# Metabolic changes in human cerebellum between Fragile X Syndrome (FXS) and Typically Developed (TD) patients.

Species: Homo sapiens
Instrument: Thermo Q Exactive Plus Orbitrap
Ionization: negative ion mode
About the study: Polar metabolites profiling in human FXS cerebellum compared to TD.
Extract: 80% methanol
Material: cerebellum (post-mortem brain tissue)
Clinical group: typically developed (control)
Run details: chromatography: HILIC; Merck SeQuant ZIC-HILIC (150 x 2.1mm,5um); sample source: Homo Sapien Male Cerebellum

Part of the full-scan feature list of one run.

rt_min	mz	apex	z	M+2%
15.48	210.078	4.9e4	-	-
15.48	178.061	4.9e4	-	-
15.48	205.073	4.7e4	-	-
15.48	188.057	4.6e4	-	-
15.48	135.055	4.5e4	-	-
15.48	213.089	4.5e4	-	-
15.48	174.066	4.4e4	-	-
15.48	193.072	4.1e4	-	-
15.48	158.046	4.1e4	-	-
15.48	134.912	3.7e4	-	-
15.48	174.078	3.6e4	-	-
15.48	147.030	3.4e4	-	-
15.48	212.094	3.3e4	-	-
15.48	203.093	3.3e4	-	-
15.48	162.077	3.3e4	-	-
15.48	108.055	3.2e4	-	-
15.48	199.062	3.1e4	-	-
15.48	120.019	2.9e4	-	-
15.48	204.088	2.9e4	-	-
15.48	203.057	2.9e4	-	-
15.48	183.067	2.8e4	-	-
15.48	196.062	2.7e4	-	-
15.48	200.173	2.7e4	-	-
15.48	132.019	2.7e4	-	-
15.50	129.055	2.1e5	-	-
15.50	150.066	1.0e5	-	-
15.50	216.089	5.8e4	-	-
15.50	190.073	5.4e4	-	-
15.50	191.057	4.1e4	-	-
15.50	138.030	4.0e4	-	-
15.50	191.093	3.3e4	-	-
15.50	161.082	3.2e4	-	-
15.50	176.046	3.1e4	-	-
15.50	116.932	2.9e4	-	-
15.50	133.059	2.9e4	-	-
15.53	147.028	2.7e4	-	-
15.55	153.030	2.9e4	-	-
15.58	131.035	7.9e4	-	-
15.58	182.854	2.8e4	-	-
15.60	80.964	2.5e5	-	-
15.60	172.969	3.5e4	-	-
15.63	101.059	1.8e5	-	-
15.63	201.905	3.7e4	-	-
15.63	157.129	2.8e4	-	-
15.63	107.049	2.7e4	-	-
15.67	96.968	2.2e5	-	-
15.67	116.931	2.7e4	-	-
15.72	95.979	3.7e4	-	-
15.75	94.003	2.8e4	-	-
15.75	183.102	2.7e4	-	-
15.77	80.964	2.4e5	-	-
15.77	131.035	9.2e4	-	-
15.77	212.094	2.7e4	-	-
15.82	162.959	7.7e4	-	-
15.82	118.950	2.8e4	-	-
15.84	136.050	1.9e5	1	-
15.89	150.066	1.1e5	-	-
15.92	91.029	2.0e5	-	-
15.92	124.039	2.7e4	-	-
15.92	174.078	2.6e4	-	-
15.92	165.077	2.6e4	-	-
15.94	80.964	2.3e5	-	-
15.96	116.923	3.1e4	-	-
15.96	206.163	2.9e4	-	-
15.99	131.035	1.3e5	-	-
15.99	157.115	2.7e4	-	-
16.04	196.903	3.0e4	-	-
16.04	127.039	2.9e4	-	-
16.06	94.003	5.2e4	-	-
16.06	225.089	4.5e4	-	-
16.06	108.055	3.4e4	-	-
16.06	224.094	2.8e4	-	-
16.06	269.116	2.7e4	-	-
16.11	114.933	2.1e5	-	-
16.13	175.062	2.5e5	-	-
16.13	157.051	2.1e5	-	-
16.13	171.067	1.9e5	-	-
16.13	118.040	1.9e5	-	-
16.13	105.045	1.6e5	-	-
16.13	87.044	1.6e5	-	-
16.13	187.062	1.3e5	-	-
16.13	202.073	1.2e5	-	-
16.13	172.062	1.2e5	-	-
16.13	173.046	1.0e5	-	-
16.13	146.035	9.1e4	-	-
16.13	191.057	8.4e4	-	-
16.13	150.030	8.3e4	-	-
16.13	214.073	8.1e4	-	-
16.13	133.040	7.9e4	-	-
16.13	188.057	7.8e4	-	-
16.13	135.055	6.9e4	-	-
16.13	184.062	6.7e4	-	-
16.13	228.089	6.3e4	-	-
16.13	160.062	6.1e4	-	-
16.13	203.093	6.0e4	-	-
16.13	210.078	5.6e4	-	-
16.13	174.078	5.5e4	-	-
16.13	203.057	5.3e4	-	-
16.13	147.030	5.2e4	-	-
16.13	174.066	5.1e4	-	-
16.13	135.019	4.8e4	-	-
16.13	165.077	4.7e4	-	-
16.13	183.067	4.4e4	-	-
16.13	213.089	4.4e4	-	-
16.13	158.035	4.4e4	-	-
16.13	191.093	4.4e4	-	-
16.13	232.084	4.3e4	-	-
16.13	246.099	4.2e4	-	-
16.13	241.084	4.0e4	-	-
16.13	153.030	4.0e4	-	-
16.13	267.100	3.8e4	-	-
16.13	162.030	3.8e4	-	-
16.13	243.100	3.6e4	-	-
16.13	255.100	3.5e4	-	-
16.13	230.068	3.4e4	-	-
16.13	224.094	3.1e4	-	-
16.13	229.084	3.1e4	-	-
16.13	242.105	3.1e4	-	-
16.13	244.084	3.0e4	-	-
16.13	269.116	2.9e4	-	-
16.13	239.105	2.8e4	-	-
16.13	219.088	2.7e4	-	-
16.13	194.056	2.7e4	-	-
16.13	159.128	2.6e4	-	-
16.16	91.029	2.5e5	-	-
16.16	120.056	2.0e5	-	-
16.16	159.067	2.0e5	-	-
16.16	133.051	1.9e5	-	-
16.16	150.066	1.7e5	-	-
16.16	130.040	1.6e5	-	-
16.16	186.078	1.6e5	-	-
16.16	149.046	1.4e5	-	-
16.16	189.077	1.3e5	-	-
16.16	147.067	1.3e5	-	-
16.16	177.077	1.1e5	-	-
16.16	160.051	9.8e4	-	-
16.16	198.078	8.8e4	-	-
16.16	93.008	8.3e4	-	-
16.16	190.073	7.9e4	-	-
16.16	119.024	7.9e4	-	-
16.16	205.073	7.6e4	-	-
16.16	216.089	7.1e4	-	-
16.16	201.077	6.6e4	-	-
16.16	193.072	6.4e4	-	-
16.16	113.034	6.2e4	-	-
16.16	178.061	6.1e4	-	-
16.16	179.057	6.0e4	-	-
16.16	151.050	5.7e4	-	-
16.16	204.088	5.2e4	-	-
16.16	212.094	5.1e4	-	-
16.16	200.093	4.7e4	-	-
16.16	108.038	4.6e4	-	-
16.16	161.082	4.3e4	-	-
16.16	135.066	4.3e4	-	-
16.16	151.061	4.2e4	-	-
16.16	164.082	4.2e4	-	-
16.16	199.062	4.2e4	-	-
16.16	137.046	4.1e4	-	-
16.16	230.104	3.4e4	-	-
16.16	98.035	3.3e4	-	-
16.16	240.089	3.0e4	-	-
16.16	199.073	2.7e4	-	-
16.18	97.028	3.8e4	-	-
16.21	107.049	2.7e4	-	-
16.25	151.039	2.7e4	-	-
16.28	136.050	1.8e5	-	-
16.30	200.057	3.2e4	-	-
16.30	203.093	3.1e4	-	-
16.30	99.007	3.0e4	-	-
16.30	180.077	2.7e4	-	-
16.33	91.029	1.7e5	-	-
16.40	136.050	1.9e5	-	-
16.40	101.980	2.6e4	-	-
